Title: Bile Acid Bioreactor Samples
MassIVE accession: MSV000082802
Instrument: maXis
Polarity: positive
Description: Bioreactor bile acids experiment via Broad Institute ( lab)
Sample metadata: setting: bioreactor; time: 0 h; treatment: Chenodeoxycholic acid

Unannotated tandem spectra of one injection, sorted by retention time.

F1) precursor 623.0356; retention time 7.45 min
**Major, over 10%** 393.969 / 413.976 / 415.974 / 455.989 / 475.994 / 477.989 / 540.006 / 541.009 / 558.018 / 623.033

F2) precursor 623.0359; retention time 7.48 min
**Major, over 10%** 393.972 / 413.979 / 415.974 / 455.990 / 475.991 / 477.991 / 540.005 / 541.013 / 558.017 / 623.032

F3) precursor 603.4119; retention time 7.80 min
**Major, over 10%** 603.410
**Minor, up to 10%** 165.093 / 197.131 / 375.181 / 428.225

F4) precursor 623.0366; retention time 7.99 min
**Major, over 10%** 351.959 / 393.969 / 413.978 / 455.987 / 475.993 / 477.990 / 540.006 / 541.010 / 558.016 / 623.032

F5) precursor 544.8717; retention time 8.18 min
**Major, over 10%** 283.264 / 284.268
**Minor, up to 10%** 95.086 / 177.121 / 188.111 / 194.933 / 203.018 / 285.276 / 353.271 / 407.204

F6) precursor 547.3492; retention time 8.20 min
**Major, over 10%** 283.264 / 547.346
**Minor, up to 10%** 133.084 / 284.265 / 353.259 / 371.246 / 377.215 / 471.306 / 501.239 / 544.620

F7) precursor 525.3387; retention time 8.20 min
**Major, over 10%** 283.261 / 284.272 / 525.335
**Minor, up to 10%** 133.086 / 193.025 / 195.123 / 239.055 / 347.188 / 405.216 / 479.244

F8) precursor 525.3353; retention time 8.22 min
**Major, over 10%** 283.262 / 525.333
**Minor, up to 10%** 177.112 / 210.116 / 239.235 / 284.269 / 285.276 / 289.166 / 377.214 / 431.231

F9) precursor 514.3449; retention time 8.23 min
**Major, over 10%** 283.263 / 284.268
**Minor, up to 10%** 111.120 / 133.089 / 177.112 / 237.226 / 285.267 / 377.210 / 413.251 / 455.304

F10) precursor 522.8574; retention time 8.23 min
**Major, over 10%** 283.264 / 284.265
**Minor, up to 10%** 109.102 / 133.085 / 211.205 / 218.061 / 239.234 / 240.157 / 289.178 / 414.747

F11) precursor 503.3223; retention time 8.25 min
**Major, over 10%** 283.264 / 284.266 / 503.321
**Minor, up to 10%** 89.060 / 133.084 / 135.119 / 239.232 / 241.069 / 285.266 / 377.226

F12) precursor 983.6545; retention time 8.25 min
**Major, over 10%** 283.267 / 983.650
**Minor, up to 10%** 113.064 / 284.260 / 339.200 / 630.293 / 979.715

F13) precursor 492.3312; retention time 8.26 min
**Major, over 10%** 283.264 / 284.264
**Minor, up to 10%** 107.975 / 131.070 / 133.087 / 177.117 / 289.164 / 331.175 / 333.184 / 377.210

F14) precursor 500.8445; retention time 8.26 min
**Major, over 10%** 283.263 / 284.266
**Minor, up to 10%** 89.060 / 133.084 / 166.091 / 177.109 / 283.185 / 285.272 / 377.217 / 457.268

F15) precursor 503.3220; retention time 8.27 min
**Major, over 10%** 503.319
**Minor, up to 10%** 133.085 / 283.263 / 284.265 / 501.380

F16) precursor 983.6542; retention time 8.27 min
**Major, over 10%** 983.650
**Minor, up to 10%** 177.113 / 283.257 / 284.269 / 285.266 / 328.282 / 359.960 / 979.698

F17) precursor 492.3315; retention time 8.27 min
**Major, over 10%** 283.262 / 284.268
**Minor, up to 10%** 95.090 / 123.119 / 177.108 / 221.922 / 239.241 / 285.270 / 353.290 / 377.207

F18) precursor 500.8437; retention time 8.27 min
**Major, over 10%** 283.263 / 284.266
**Minor, up to 10%** 135.011 / 144.081 / 177.113 / 239.236 / 285.268 / 421.238 / 427.271 / 499.315

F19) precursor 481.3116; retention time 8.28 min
**Major, over 10%** 133.085 / 283.263 / 284.266 / 481.305
**Minor, up to 10%** 89.054 / 123.122 / 177.113 / 239.239 / 333.185 / 395.269

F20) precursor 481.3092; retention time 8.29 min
**Major, over 10%** 283.263 / 481.306
**Minor, up to 10%** 133.087 / 284.263

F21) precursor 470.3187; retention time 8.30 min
**Major, over 10%** 283.263 / 284.268
**Minor, up to 10%** 87.046 / 89.057 / 95.084 / 131.068 / 144.980 / 177.112 / 377.222 / 421.236

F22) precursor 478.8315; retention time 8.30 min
**Major, over 10%** 283.264 / 284.265
**Minor, up to 10%** 85.102 / 95.085 / 121.100 / 133.083 / 239.239 / 240.113 / 364.175 / 377.209

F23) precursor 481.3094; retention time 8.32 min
**Major, over 10%** 283.263 / 481.306
**Minor, up to 10%** 239.236 / 284.268 / 285.271 / 307.999 / 333.191 / 353.189 / 377.210 / 443.261

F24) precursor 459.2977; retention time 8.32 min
**Major, over 10%** 133.083 / 283.263 / 284.266 / 459.296
**Minor, up to 10%** 92.983 / 95.082 / 101.058 / 285.263 / 457.201 / 457.349

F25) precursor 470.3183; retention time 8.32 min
**Major, over 10%** 89.060 / 283.264 / 284.266
**Minor, up to 10%** 139.115 / 165.093 / 181.117 / 239.238 / 325.236 / 377.223 / 422.237

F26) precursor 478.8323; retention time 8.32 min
**Major, over 10%** 283.263 / 284.265
**Minor, up to 10%** 133.086 / 135.120 / 166.089 / 294.135 / 307.108 / 360.222 / 364.171 / 365.175

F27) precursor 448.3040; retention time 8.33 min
**Major, over 10%** 283.264 / 284.270
**Minor, up to 10%** 109.104 / 133.090 / 134.088 / 137.133 / 177.118 / 191.182 / 199.089 / 333.187

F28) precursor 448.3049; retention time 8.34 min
**Major, over 10%** 283.264 / 284.265
**Minor, up to 10%** 109.104 / 135.112 / 149.133 / 333.209 / 377.208 / 406.229 / 446.265

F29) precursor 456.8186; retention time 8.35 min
**Major, over 10%** 283.262 / 284.266
**Minor, up to 10%** 95.085 / 110.109 / 153.123 / 195.068 / 239.235 / 279.178 / 283.223 / 412.311

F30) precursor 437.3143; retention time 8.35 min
**Major, over 10%** 133.085 / 283.263 / 284.264
**Minor, up to 10%** 89.065 / 125.133 / 177.117 / 242.136 / 285.272 / 434.278 / 434.775

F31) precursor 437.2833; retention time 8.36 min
**Major, over 10%** 89.059 / 95.085 / 136.119 / 177.112 / 192.106 / 283.263 / 284.266

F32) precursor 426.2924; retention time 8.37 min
**Major, over 10%** 283.263 / 284.263
**Minor, up to 10%** 118.090 / 165.176 / 195.063 / 230.903 / 307.233 / 327.289 / 377.216

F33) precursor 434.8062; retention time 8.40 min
**Major, over 10%** 259.242 / 283.265 / 284.260

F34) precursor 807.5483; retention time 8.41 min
**Major, over 10%** 807.543
**Minor, up to 10%** 284.266

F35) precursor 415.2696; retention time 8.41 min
**Major, over 10%** 101.059 / 172.059 / 274.202 / 283.263 / 346.727 / 413.316 / 415.271

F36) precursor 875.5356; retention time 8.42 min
**Major, over 10%** 283.262 / 591.295 / 807.543 / 808.546
**Minor, up to 10%** 203.941 / 809.561

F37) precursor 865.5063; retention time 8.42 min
**Major, over 10%** 155.016 / 807.541 / 808.544 / 865.507
**Minor, up to 10%** 809.565 / 810.544

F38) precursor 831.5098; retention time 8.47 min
**Major, over 10%** 763.520 / 764.523 / 765.528
**Minor, up to 10%** 98.059 / 244.848 / 283.264 / 547.277 / 766.522 / 795.437 / 797.453

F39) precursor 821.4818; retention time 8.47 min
**Major, over 10%** 763.520 / 764.524 / 765.524 / 821.472
**Minor, up to 10%** 164.014 / 287.276 / 299.046 / 324.175 / 505.947 / 757.575

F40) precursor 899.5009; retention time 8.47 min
**Major, over 10%** 763.518 / 764.522 / 765.523
**Minor, up to 10%** 198.856 / 401.009 / 418.199 / 719.509

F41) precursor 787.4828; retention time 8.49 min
**Major, over 10%** 283.265 / 719.489 / 720.501 / 721.500
**Minor, up to 10%** 109.104 / 133.085 / 184.075 / 252.874 / 324.906 / 718.794

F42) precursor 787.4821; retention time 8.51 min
**Major, over 10%** 719.488 / 720.500 / 721.496
**Minor, up to 10%** 250.943 / 283.261 / 284.263 / 285.981 / 332.850 / 515.207 / 675.465

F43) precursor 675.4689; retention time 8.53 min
**Major, over 10%** 675.465
**Minor, up to 10%** 675.951

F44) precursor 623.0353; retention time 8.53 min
**Major, over 10%** 331.954 / 393.969 / 415.971 / 455.986 / 475.996 / 477.988 / 540.006 / 558.017 / 623.031
**Minor, up to 10%** 413.977

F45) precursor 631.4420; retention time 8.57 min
**Major, over 10%** 631.439
**Minor, up to 10%** 631.909

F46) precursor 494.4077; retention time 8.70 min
**Major, over 10%** 283.261 / 284.263
**Minor, up to 10%** 270.306 / 285.272

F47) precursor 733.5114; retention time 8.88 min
**Major, over 10%** 733.507
**Minor, up to 10%** 198.973 / 251.910 / 313.262 / 365.161 / 498.796 / 570.639 / 592.560

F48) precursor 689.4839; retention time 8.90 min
**Major, over 10%** 325.276 / 689.484
**Minor, up to 10%** 125.095 / 138.900 / 184.979 / 189.012 / 286.982 / 360.895 / 549.496 / 550.501

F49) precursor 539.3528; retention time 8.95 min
**Major, over 10%** 311.295 / 312.307 / 539.353
**Minor, up to 10%** 164.987 / 200.946 / 221.029 / 221.136 / 287.153 / 381.298 / 451.064

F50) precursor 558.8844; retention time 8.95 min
**Major, over 10%** 311.296 / 312.298
**Minor, up to 10%** 111.117 / 166.093 / 221.140 / 285.815 / 483.322

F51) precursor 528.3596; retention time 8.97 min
**Major, over 10%** 311.296 / 312.295
**Minor, up to 10%** 107.085 / 109.101 / 175.095 / 333.183

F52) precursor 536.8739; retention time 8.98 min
**Major, over 10%** 311.294 / 312.299
**Minor, up to 10%** 133.090 / 177.110 / 178.111 / 239.127 / 300.799 / 313.303 / 377.228 / 421.246

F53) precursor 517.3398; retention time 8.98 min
**Major, over 10%** 311.294 / 312.290 / 517.344
**Minor, up to 10%** 87.045 / 95.091 / 146.024 / 177.114 / 198.866 / 355.324 / 381.293

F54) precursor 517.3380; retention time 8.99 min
**Major, over 10%** 311.295 / 312.300 / 517.335
**Minor, up to 10%** 95.084 / 133.085 / 213.088 / 221.146 / 313.296 / 355.789 / 375.213

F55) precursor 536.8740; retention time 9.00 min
**Major, over 10%** 133.089 / 172.030 / 236.136 / 296.147 / 311.297 / 312.299 / 354.807 / 535.327

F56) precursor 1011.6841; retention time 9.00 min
**Major, over 10%** 1011.685
**Minor, up to 10%** 202.122 / 269.868 / 311.290 / 459.676 / 763.780

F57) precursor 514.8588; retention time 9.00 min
**Major, over 10%** 311.294 / 312.295
**Minor, up to 10%** 158.967 / 188.103 / 206.196 / 210.126 / 267.276 / 303.149 / 345.228 / 455.293

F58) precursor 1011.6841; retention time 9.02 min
**Major, over 10%** 1011.680
**Minor, up to 10%** 274.933 / 311.294 / 312.297 / 336.923 / 396.974 / 634.741 / 968.667 / 1008.736

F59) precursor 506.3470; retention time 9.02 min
**Major, over 10%** 311.294 / 312.298
**Minor, up to 10%** 89.060 / 131.070 / 133.087 / 177.114 / 313.304 / 356.310 / 377.219 / 503.300

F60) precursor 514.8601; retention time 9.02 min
**Major, over 10%** 311.295 / 312.297
**Minor, up to 10%** 176.063 / 188.100 / 221.137 / 285.817 / 313.296 / 377.213 / 423.908 / 513.323

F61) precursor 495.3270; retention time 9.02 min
**Major, over 10%** 311.294 / 312.297 / 495.322
**Minor, up to 10%** 89.059 / 131.069 / 133.084 / 177.110 / 283.184

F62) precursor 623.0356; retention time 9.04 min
**Major, over 10%** 393.968 / 413.980 / 415.976 / 455.990 / 475.991 / 477.988 / 540.006 / 541.008 / 558.021 / 623.032

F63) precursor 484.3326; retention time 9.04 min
**Major, over 10%** 311.293 / 312.298
**Minor, up to 10%** 101.061 / 109.102 / 111.118 / 133.087 / 175.083 / 215.069 / 267.272 / 430.243

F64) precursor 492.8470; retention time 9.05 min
**Major, over 10%** 311.294
**Minor, up to 10%** 71.087 / 110.067 / 170.195 / 177.112 / 196.088 / 273.073 / 310.838 / 312.297 / 482.248

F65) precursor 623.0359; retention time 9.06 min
**Major, over 10%** 331.953 / 393.971 / 413.977 / 415.968 / 455.986 / 475.994 / 477.991 / 540.005 / 558.016 / 623.033

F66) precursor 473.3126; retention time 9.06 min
**Major, over 10%** 133.085 / 311.297 / 312.298 / 473.310
**Minor, up to 10%** 89.062 / 177.113 / 200.957 / 203.127 / 313.305 / 471.365

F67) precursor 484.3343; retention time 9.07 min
**Major, over 10%** 133.087 / 311.293 / 312.298
**Minor, up to 10%** 89.058 / 131.058 / 137.131 / 221.140 / 223.098 / 311.335 / 440.346

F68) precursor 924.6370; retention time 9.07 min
**Major, over 10%** 924.632
**Minor, up to 10%** 922.022

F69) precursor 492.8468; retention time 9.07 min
**Major, over 10%** 311.294 / 312.304
**Minor, up to 10%** 138.903 / 184.898 / 194.977 / 291.922 / 402.225 / 483.344

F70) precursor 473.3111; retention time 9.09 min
**Major, over 10%** 311.296 / 473.308
**Minor, up to 10%** 100.028 / 124.078 / 200.955 / 240.074 / 267.269 / 312.299 / 470.346 / 471.219

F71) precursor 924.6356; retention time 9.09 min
**Major, over 10%** 923.626 / 924.630
**Minor, up to 10%** 923.497

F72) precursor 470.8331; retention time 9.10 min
**Major, over 10%** 242.847 / 284.807 / 311.298

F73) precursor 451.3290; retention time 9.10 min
**Major, over 10%** 133.088 / 311.293 / 312.304
**Minor, up to 10%** 101.057 / 125.134 / 177.110 / 195.122 / 298.295 / 313.300 / 449.310

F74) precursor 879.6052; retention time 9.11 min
**Major, over 10%** 879.600
**Minor, up to 10%** 311.293

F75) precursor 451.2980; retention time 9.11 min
**Major, over 10%** 89.063 / 124.115 / 177.111 / 311.295 / 312.293 / 451.299

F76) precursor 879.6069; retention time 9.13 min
**Major, over 10%** 879.598
**Minor, up to 10%** 311.292

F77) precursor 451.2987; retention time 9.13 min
**Major, over 10%** 311.294 / 451.297
**Minor, up to 10%** 287.136 / 305.136 / 449.302

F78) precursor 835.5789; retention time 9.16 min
**Major, over 10%** 835.576

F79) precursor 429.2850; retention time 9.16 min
**Major, over 10%** 184.890 / 197.009 / 226.959 / 311.292 / 429.282

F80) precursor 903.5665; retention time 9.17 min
**Major, over 10%** 311.292 / 835.574 / 836.581
**Minor, up to 10%** 837.562 / 858.543

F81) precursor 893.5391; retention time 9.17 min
**Major, over 10%** 835.575 / 836.583 / 837.582 / 893.533
**Minor, up to 10%** 789.540 / 838.620

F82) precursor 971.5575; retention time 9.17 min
**Major, over 10%** 835.572 / 836.577 / 837.582
**Minor, up to 10%** 176.068 / 703.718 / 839.567 / 968.659

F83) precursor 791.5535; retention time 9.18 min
**Major, over 10%** 791.544

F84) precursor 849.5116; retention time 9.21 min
**Major, over 10%** 791.549 / 792.553 / 793.551 / 849.502
**Minor, up to 10%** 313.277 / 369.242 / 507.872 / 728.986 / 794.543 / 817.579

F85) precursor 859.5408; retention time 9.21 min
**Major, over 10%** 791.551 / 792.551 / 793.555
**Minor, up to 10%** 311.297 / 547.281 / 716.443 / 813.515

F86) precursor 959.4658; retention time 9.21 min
**Major, over 10%** 791.549 / 792.545 / 793.562
**Minor, up to 10%** 794.563

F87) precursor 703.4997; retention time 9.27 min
**Major, over 10%** 703.497
**Minor, up to 10%** 703.992

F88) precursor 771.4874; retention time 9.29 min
**Major, over 10%** 195.001 / 311.291 / 703.495 / 704.495 / 705.495
**Minor, up to 10%** 312.297 / 459.216 / 737.437 / 769.528

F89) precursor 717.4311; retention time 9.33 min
**Major, over 10%** 195.004 / 577.513 / 659.472 / 660.472 / 661.476
**Minor, up to 10%** 164.008 / 265.249 / 389.243 / 578.516 / 579.523

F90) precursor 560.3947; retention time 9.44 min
**Major, over 10%** 177.089 / 181.121 / 208.133 / 448.269 / 500.369 / 560.393
**Minor, up to 10%** 193.120 / 236.127 / 276.127 / 449.272

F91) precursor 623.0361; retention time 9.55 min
**Major, over 10%** 331.954 / 393.973 / 413.977 / 415.972 / 455.987 / 475.993 / 477.990 / 540.005 / 558.016 / 623.032

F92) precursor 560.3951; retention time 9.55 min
**Major, over 10%** 208.131 / 236.129 / 254.139 / 276.124 / 305.162 / 388.244 / 448.266 / 500.365 / 560.392
**Minor, up to 10%** 218.125

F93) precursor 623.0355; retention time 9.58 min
**Major, over 10%** 393.971 / 413.977 / 415.972 / 455.986 / 475.991 / 477.989 / 540.005 / 541.009 / 558.016 / 623.032

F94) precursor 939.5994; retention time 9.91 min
**Major, over 10%** 939.600
**Minor, up to 10%** 582.239

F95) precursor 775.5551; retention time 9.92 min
**Major, over 10%** 775.554
**Minor, up to 10%** 195.000 / 233.184 / 299.063 / 310.301 / 545.416

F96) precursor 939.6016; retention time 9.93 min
**Major, over 10%** 939.593
**Minor, up to 10%** 396.178 / 661.401 / 731.427

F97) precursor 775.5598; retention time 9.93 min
**Major, over 10%** 775.554
**Minor, up to 10%** 249.111 / 313.191 / 340.348 / 387.232 / 463.244 / 718.488

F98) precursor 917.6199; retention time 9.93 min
**Major, over 10%** 415.173 / 471.239 / 472.250 / 527.301 / 528.297 / 581.241 / 619.294 / 637.301 / 693.350 / 731.402

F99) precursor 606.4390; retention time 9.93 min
**Major, over 10%** 276.158 / 304.154 / 322.162 / 323.167 / 434.292
**Minor, up to 10%** 173.099 / 189.128 / 192.065 / 245.108 / 435.293

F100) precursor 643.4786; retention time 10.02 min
**Major, over 10%** 643.474
**Minor, up to 10%** 210.047 / 215.034 / 606.298
